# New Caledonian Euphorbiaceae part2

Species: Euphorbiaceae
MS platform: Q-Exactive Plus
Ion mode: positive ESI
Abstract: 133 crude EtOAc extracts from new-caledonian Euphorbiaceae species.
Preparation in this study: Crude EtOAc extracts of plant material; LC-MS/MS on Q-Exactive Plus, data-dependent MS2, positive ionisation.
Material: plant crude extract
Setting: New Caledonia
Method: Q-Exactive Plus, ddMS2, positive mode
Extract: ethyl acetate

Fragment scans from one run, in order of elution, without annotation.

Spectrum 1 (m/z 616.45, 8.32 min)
['331.173','3' / '332.173','1' / '616.447','100']

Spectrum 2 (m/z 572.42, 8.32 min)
['287.146','4' / '288.151','1' / '572.421','100']

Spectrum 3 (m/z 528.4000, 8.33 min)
['243.120','3' / '528.395','100']

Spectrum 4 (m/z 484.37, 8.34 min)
['63.992','2' / '133.102','1' / '199.094','1' / '484.369','100']

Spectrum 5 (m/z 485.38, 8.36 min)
['57.071','1' / '89.060','1' / '95.086','1' / '109.101','1' / '485.379','100']

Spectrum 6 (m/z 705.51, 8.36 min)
['71.086','1' / '81.071','1' / '93.070','1' / '95.086','1' / '109.102','1' / '121.102','1' / '673.482','1' / '705.511','100']

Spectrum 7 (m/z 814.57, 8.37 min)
['435.252','3' / '447.217','5' / '461.233','8' / '462.238','6' / '507.278','9' / '508.280','5' / '534.263','25' / '535.270','100' / '536.273','50' / '537.277','4']

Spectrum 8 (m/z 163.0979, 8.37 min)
['54.035','85' / '56.050','2' / '68.050','4' / '72.938','2' / '81.045','73' / '81.071','3' / '82.053','4' / '83.061','2' / '93.070','2' / '95.061','10' / '97.076','4' / '107.061','2' / '107.086','7' / '108.056','2' / '109.077','2' / '110.072','4' / '113.964','10' / '120.056','5' / '121.064','9' / '121.076','6' / '121.102','3' / '122.072','94' / '123.080','6' / '136.087','40' / '140.082','5' / '146.071','5' / '163.098','100']

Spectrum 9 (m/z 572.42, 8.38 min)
['89.060','2' / '287.146','4' / '288.150','1' / '572.422','100']

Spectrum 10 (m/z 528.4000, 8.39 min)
['71.086','1' / '89.060','2' / '243.120','3' / '528.395','100']

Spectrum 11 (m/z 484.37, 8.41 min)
['57.071','1' / '69.070','1' / '81.070','2' / '89.060','3' / '95.086','2' / '107.086','2' / '109.101','2' / '199.095','1' / '484.369','100']

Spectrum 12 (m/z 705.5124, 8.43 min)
['67.055','1' / '81.071','2' / '89.060','1' / '93.071','1' / '95.086','1' / '119.086','1' / '121.102','1' / '123.117','1' / '131.086','1' / '133.102','1' / '645.475','1' / '705.512','100']

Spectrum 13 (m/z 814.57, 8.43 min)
['435.254','3' / '447.217','5' / '461.233','8' / '462.237','5' / '507.277','8' / '508.279','4' / '534.262','23' / '535.270','100' / '536.273','48' / '537.275','5']

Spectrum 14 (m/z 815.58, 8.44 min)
['89.060','3' / '435.254','2' / '447.217','3' / '448.219','5' / '461.233','4' / '462.237','9' / '463.239','3' / '507.284','4' / '508.279','9' / '509.282','3' / '534.262','12' / '535.268','67' / '536.273','100' / '537.276','28' / '538.279','2']

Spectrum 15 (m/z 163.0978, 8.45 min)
['54.035','92' / '56.050','2' / '68.050','3' / '81.045','78' / '81.070','3' / '82.053','4' / '83.061','2' / '93.070','3' / '95.061','12' / '97.076','4' / '98.072','3' / '107.061','3' / '107.086','8' / '110.072','3' / '113.964','5' / '120.056','4' / '121.064','9' / '121.076','6' / '121.102','4' / '122.071','100' / '123.080','6' / '135.066','2' / '136.087','41' / '140.082','7' / '146.071','4' / '163.098','99']

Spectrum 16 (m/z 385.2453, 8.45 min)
['57.071','4' / '71.086','5' / '102.012','40' / '118.973','7' / '160.995','82' / '231.099','2' / '273.120','100' / '274.123','5' / '385.246','30']

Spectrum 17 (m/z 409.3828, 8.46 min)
['57.071','7' / '67.055','10' / '69.071','21' / '81.070','58' / '83.086','15' / '93.070','11' / '95.086','100' / '97.102','9' / '105.070','9' / '107.086','25' / '109.102','61' / '111.117','9' / '119.086','14' / '121.101','32' / '123.117','39' / '133.101','16' / '135.117','33' / '137.133','55' / '147.117','16' / '149.133','32' / '161.132','16' / '163.148','20' / '173.133','8' / '175.148','11' / '177.164','11' / '189.164','13' / '191.180','15' / '201.164','8' / '203.180','14' / '215.180','10' / '217.195','9' / '229.195','28' / '231.212','8' / '257.227','12' / '271.243','10' / '409.387','15']

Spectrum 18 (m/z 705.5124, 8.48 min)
['89.060','1' / '107.086','1' / '109.102','1' / '645.468','1' / '705.511','100']

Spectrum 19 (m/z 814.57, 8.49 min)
['435.253','3' / '447.216','5' / '448.220','2' / '461.234','8' / '462.237','6' / '507.277','9' / '508.279','4' / '534.262','24' / '535.270','100' / '536.273','51' / '537.276','5']

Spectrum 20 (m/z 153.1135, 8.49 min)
['55.055','3' / '56.050','2' / '59.061','4' / '68.050','8' / '69.045','5' / '69.070','3' / '70.066','16' / '71.061','6' / '72.081','3' / '83.061','4' / '83.086','2' / '84.056','3' / '84.081','2' / '85.076','18' / '93.070','2' / '94.065','2' / '95.061','17' / '96.081','2' / '97.076','7' / '107.086','2' / '109.076','8' / '110.072','25' / '111.080','15' / '111.092','27' / '112.087','62' / '122.072','4' / '125.082','2' / '126.103','4' / '135.092','3' / '136.087','32' / '153.113','100']

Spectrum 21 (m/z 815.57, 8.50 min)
['435.254','3' / '436.258','3' / '447.218','3' / '448.221','5' / '461.234','5' / '462.238','8' / '463.241','4' / '507.285','4' / '508.282','8' / '509.283','2' / '534.264','13' / '535.270','70' / '536.275','100' / '537.278','28']

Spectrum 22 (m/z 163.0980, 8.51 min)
['54.035','93' / '56.050','2' / '68.050','4' / '80.038','2' / '81.045','71' / '81.070','2' / '82.053','4' / '83.061','3' / '93.071','2' / '95.061','12' / '97.076','4' / '98.072','2' / '107.086','7' / '108.056','2' / '110.072','3' / '113.964','4' / '120.056','3' / '121.064','7' / '121.076','6' / '121.101','3' / '122.072','99' / '123.080','8' / '136.087','41' / '140.082','6' / '146.072','7' / '163.098','100']

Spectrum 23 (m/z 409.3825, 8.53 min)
['55.055','9' / '57.071','9' / '67.055','11' / '69.070','32' / '81.070','61' / '83.086','21' / '93.070','21' / '95.086','100' / '97.102','12' / '105.070','12' / '107.086','46' / '109.101','86' / '111.117','8' / '119.086','18' / '121.101','48' / '123.117','48' / '133.101','21' / '135.117','52' / '137.132','37' / '147.117','25' / '149.132','58' / '151.148','8' / '159.117','9' / '161.132','26' / '163.148','35' / '175.148','13' / '177.164','11' / '187.148','8' / '189.163','17' / '191.179','37' / '201.163','7' / '203.179','19' / '205.195','10' / '217.195','20' / '257.226','8' / '409.384','9']

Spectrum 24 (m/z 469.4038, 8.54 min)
['55.055','8' / '57.071','9' / '67.055','15' / '69.071','30' / '79.055','7' / '81.070','51' / '83.086','18' / '93.070','27' / '95.086','100' / '97.102','13' / '105.070','9' / '107.086','59' / '109.101','85' / '111.117','11' / '119.086','27' / '121.101','67' / '123.117','50' / '133.101','14' / '135.117','67' / '137.133','19' / '147.117','26' / '149.133','63' / '159.117','8' / '161.133','24' / '163.148','38' / '175.148','11' / '177.164','9' / '187.149','7' / '189.164','34' / '191.179','93' / '201.164','7' / '203.180','24' / '205.195','9' / '215.179','11' / '217.195','17' / '219.210','7']

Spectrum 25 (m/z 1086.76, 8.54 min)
['1085.754','91' / '1086.757','100']

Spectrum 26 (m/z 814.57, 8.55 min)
['64.071','3' / '435.253','2' / '447.217','6' / '448.219','2' / '461.233','9' / '462.238','6' / '507.277','9' / '508.280','4' / '534.263','25' / '535.270','100' / '536.273','50' / '537.275','5']

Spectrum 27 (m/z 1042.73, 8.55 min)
['1041.728','91' / '1042.730','100']

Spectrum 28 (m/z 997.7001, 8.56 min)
['997.700','100']

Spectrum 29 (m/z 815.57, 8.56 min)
['435.253','3' / '436.257','2' / '447.218','3' / '448.220','5' / '461.233','5' / '462.237','9' / '463.240','4' / '507.282','5' / '508.281','9' / '509.283','2' / '534.263','13' / '535.269','73' / '536.274','100' / '537.277','28']

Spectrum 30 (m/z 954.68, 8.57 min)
['953.674','100' / '954.677','100']

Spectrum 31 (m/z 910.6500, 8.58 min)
['909.648','100' / '910.651','95']

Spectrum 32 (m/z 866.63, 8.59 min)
['865.622','100' / '866.626','97']

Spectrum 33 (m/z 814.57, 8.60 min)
['435.255','3' / '447.217','5' / '448.220','2' / '461.234','8' / '462.238','6' / '507.279','8' / '508.280','4' / '534.264','22' / '535.271','100' / '536.275','46' / '537.278','4']

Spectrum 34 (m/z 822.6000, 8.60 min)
['821.597','95' / '822.601','100']

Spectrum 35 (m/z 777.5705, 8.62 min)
['777.570','100']

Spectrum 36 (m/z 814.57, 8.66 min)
['435.254','3' / '447.218','5' / '448.220','2' / '461.233','9' / '462.238','6' / '507.278','10' / '508.281','4' / '534.263','24' / '535.270','100' / '536.274','50' / '537.276','5']

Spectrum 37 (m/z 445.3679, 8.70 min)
['55.055','28' / '57.071','70' / '64.025','24' / '67.055','13' / '69.071','95' / '71.086','42' / '81.070','61' / '83.086','70' / '85.102','28' / '93.070','30' / '95.086','57' / '97.102','53' / '107.086','32' / '109.101','38' / '111.081','14' / '111.117','25' / '119.086','9' / '121.101','20' / '123.117','16' / '125.133','8' / '135.117','23' / '137.060','16' / '139.075','100' / '149.096','10' / '149.132','22' / '151.075','21' / '163.075','10' / '163.148','19' / '165.055','29' / '165.091','45' / '171.117','8' / '175.111','12' / '177.091','13' / '189.128','11' / '203.107','16' / '417.371','9']

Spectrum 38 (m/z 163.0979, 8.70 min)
['54.035','88' / '56.050','2' / '68.050','3' / '80.037','3' / '81.045','74' / '82.053','4' / '83.061','2' / '95.061','11' / '97.076','6' / '107.086','5' / '110.071','3' / '113.964','4' / '120.056','4' / '121.064','7' / '121.076','6' / '122.071','100' / '123.079','6' / '136.087','45' / '140.082','6' / '146.071','5' / '163.098','96']

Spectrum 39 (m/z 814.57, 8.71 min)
['435.253','3' / '447.217','6' / '461.233','8' / '462.237','6' / '507.277','9' / '508.282','3' / '534.262','24' / '535.269','100' / '536.273','46' / '537.276','4']

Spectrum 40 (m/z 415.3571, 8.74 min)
['55.055','2' / '57.071','15' / '69.070','5' / '71.086','10' / '81.070','3' / '83.086','4' / '85.102','5' / '95.086','6' / '97.102','3' / '109.101','4' / '121.101','2' / '135.080','6' / '149.096','7' / '150.068','4' / '151.075','100' / '152.079','4' / '161.096','2' / '163.075','7' / '163.112','2' / '165.091','3' / '173.096','2' / '177.091','22' / '191.107','17' / '205.122','5']
